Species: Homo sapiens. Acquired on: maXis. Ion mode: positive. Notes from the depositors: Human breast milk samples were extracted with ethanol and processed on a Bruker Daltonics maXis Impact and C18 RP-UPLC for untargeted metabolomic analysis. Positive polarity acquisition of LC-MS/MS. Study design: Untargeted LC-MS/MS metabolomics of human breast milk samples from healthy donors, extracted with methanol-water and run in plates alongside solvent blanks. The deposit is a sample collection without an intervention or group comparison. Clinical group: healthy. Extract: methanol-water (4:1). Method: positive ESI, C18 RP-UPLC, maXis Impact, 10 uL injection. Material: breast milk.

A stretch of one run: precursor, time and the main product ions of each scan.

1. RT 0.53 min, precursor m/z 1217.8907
m/z,height
163.0600,0.06
204.0859,0.02
325.1148,0.04
341.4103,0.04
343.1227,0.04
362.0966,1.00
363.0938,0.05
364.1157,0.03
365.1064,0.10
505.1842,0.02
533.1552,0.78
533.6546,0.40
534.1581,0.08
534.6516,0.03
704.2094,0.08
704.7139,0.05
705.2220,0.02
876.2952,0.04

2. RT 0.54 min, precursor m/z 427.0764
m/z,height
124.9884,0.03
140.0176,0.03
149.9969,0.05
152.9837,0.04
158.9960,0.08
161.0038,0.03
170.9926,0.06
177.0089,0.09
183.0466,0.03
185.0098,0.05
187.0216,0.03
189.0083,0.08
195.0131,0.04
198.9894,0.03
201.0063,0.03
203.0201,0.07
207.0119,0.06
213.0057,0.05
219.0162,0.08
231.0148,0.04
237.0287,0.24
244.1998,0.05
256.0406,0.03
261.0290,0.56
262.0275,0.06
263.0536,0.03
264.0607,0.05
268.0557,0.03
272.0612,0.04
279.0376,1.00
280.0325,0.16
302.0450,0.04
321.0532,0.13
323.0877,0.04
362.0821,0.03
427.0778,0.04

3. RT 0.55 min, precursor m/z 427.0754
m/z,height
99.0095,0.07
109.0273,0.05
128.9856,0.05
140.9892,0.09
143.0110,0.06
144.0034,0.05
158.9921,0.05
165.0267,0.07
170.9962,0.06
176.0357,0.07
177.0051,0.15
179.0238,0.08
179.9523,0.05
182.0363,0.10
182.9933,0.06
185.0100,0.07
189.0085,0.14
194.9966,0.06
195.0169,0.15
200.0395,0.11
201.0044,0.20
203.0215,0.12
207.0138,0.08
220.0219,0.07
231.0164,0.07
237.0300,0.21
255.0423,0.09
260.9933,0.06
261.0294,0.76
262.0307,0.12
279.0375,1.00
280.0432,0.10
297.0496,0.07
321.0463,0.12
326.0265,0.04
335.0863,0.06

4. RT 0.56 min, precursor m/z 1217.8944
m/z,height
163.0601,0.05
204.0868,0.02
343.1218,0.09
360.1506,0.03
362.0957,1.00
363.0986,0.09
364.1064,0.04
365.1031,0.17
533.1544,0.80
533.6583,0.25
534.1593,0.08
534.6675,0.05
600.1853,0.02
704.2151,0.03
704.7181,0.03
705.2043,0.04
876.2790,0.03

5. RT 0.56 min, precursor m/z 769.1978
m/z,height
236.9650,0.04
245.9877,0.03
247.0362,0.03
261.0285,0.18
262.0314,0.04
279.0376,0.23
291.0524,0.03
297.0615,0.04
307.0300,0.04
321.0506,0.26
333.0692,0.04
345.0994,0.03
355.1135,0.04
362.0952,0.06
365.1019,0.07
370.0300,0.04
393.0668,0.10
394.0652,0.03
394.0930,0.04
400.0931,0.03
426.0707,0.04
427.0789,0.41
428.0815,0.07
431.0315,0.04
483.1024,1.00
484.1056,0.26
485.1071,0.07
493.1074,0.04
513.0991,0.03
543.1218,0.07
585.0983,0.03
603.1429,0.26
604.1705,0.06
605.1564,0.05
622.0271,0.13
623.0440,0.04

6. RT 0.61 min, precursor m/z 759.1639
m/z,height
163.0626,0.07
235.1009,0.05
261.0280,0.13
279.0359,0.53
280.0432,0.13
281.0380,0.04
297.0522,0.09
321.0463,0.50
333.0455,0.04
342.0300,0.04
362.0924,0.07
365.1097,0.12
369.0495,0.06
393.0664,0.10
400.0530,0.04
417.0491,0.34
418.0393,0.04
419.0396,0.06
435.0567,0.38
436.0454,0.05
441.0893,0.09
480.0990,0.05
483.1016,1.00
484.1039,0.16
484.1477,0.04
543.1301,0.13
603.1407,0.49
604.1476,0.15
605.1585,0.04
663.1569,0.04
723.1829,0.06

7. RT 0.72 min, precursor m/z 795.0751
m/z,height
192.0634,0.06
279.0516,0.08
307.1860,0.07
365.1156,0.06
382.0157,0.06
389.6536,0.07
401.0303,0.08
426.0440,0.06
433.0502,0.06
450.1011,0.06
460.9502,0.06
487.5729,0.08
488.3927,0.07
494.5415,0.07
495.4885,0.08
496.9486,0.08
504.0941,0.05
531.5693,0.06
548.1280,0.05
564.1028,0.05
570.4025,0.10
571.0722,0.07
573.9307,0.05
576.4947,0.05
584.8947,0.06
593.5109,0.06
624.4621,0.06
644.0123,1.00
645.0208,0.20

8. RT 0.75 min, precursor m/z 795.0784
m/z,height
115.0384,0.09
174.0492,0.10
232.0790,0.05
261.0234,0.06
291.0288,0.09
294.1232,0.05
334.9518,0.07
359.9805,0.05
365.1015,0.12
442.0335,0.07
469.9756,0.05
479.0445,0.07
490.8266,0.07
504.6024,0.05
557.0901,0.05
579.9852,0.05
580.0712,0.06
587.1068,0.06
622.0450,0.06
644.0142,1.00
656.9136,0.05
672.9626,0.05
692.8790,0.05

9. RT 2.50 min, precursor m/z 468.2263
m/z,height
102.0923,0.06
136.0727,0.05
149.0561,0.08
158.1532,0.28
170.0152,0.04
182.9768,0.04
191.0379,0.07
222.9470,0.05
228.0432,0.05
238.0636,0.06
247.0990,0.95
248.1059,0.20
249.0983,0.14
250.1006,0.06
277.1312,0.07
306.8924,0.04
308.9151,0.04
327.1716,0.06
331.9806,0.06
332.9917,0.03
334.0555,0.04
336.1848,1.00
336.8203,0.04
337.1844,0.08
338.1802,0.34
341.9194,0.04
359.3171,0.05
409.9241,0.04
428.8495,0.04
468.2311,0.08

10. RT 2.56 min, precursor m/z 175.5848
m/z,height
103.0317,0.40
120.9863,0.31
128.0484,0.50
138.9646,0.46
139.0022,0.29
141.0074,0.35
144.0700,0.67
153.0190,1.00
155.0560,0.38
156.9773,0.37
157.0734,0.26
158.9680,0.39
160.0397,0.33
160.0635,0.27
164.0106,0.36
169.0751,0.52

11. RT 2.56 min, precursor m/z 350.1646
m/z,height
88.0764,0.06
116.0679,0.04
128.1416,0.08
152.0553,0.04
156.0075,0.06
156.0368,0.04
157.0693,0.04
164.0478,0.04
167.0313,0.04
172.1352,0.14
178.0359,0.07
179.0365,0.68
180.0399,0.04
181.0352,0.12
182.0352,0.04
191.0320,0.15
193.0297,0.04
205.0500,0.11
208.0542,0.05
212.9175,0.04
215.0214,0.03
219.0655,0.08
220.9717,0.04
221.0580,0.07
232.9152,0.04
247.0990,1.00
247.9304,0.04
248.1026,0.20
249.0977,0.27
252.1177,0.04
291.9885,0.03
292.1555,0.10
295.1966,0.04
316.9125,0.04
331.1290,0.04
350.1634,0.22

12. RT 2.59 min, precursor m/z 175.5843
m/z,height
85.0374,0.32
98.0935,0.25
99.0270,0.44
117.0333,0.22
128.0484,0.28
144.0665,1.00
144.0910,0.28
147.0150,0.41
151.0242,0.56
162.0055,0.28
164.0049,0.39
168.0744,0.31
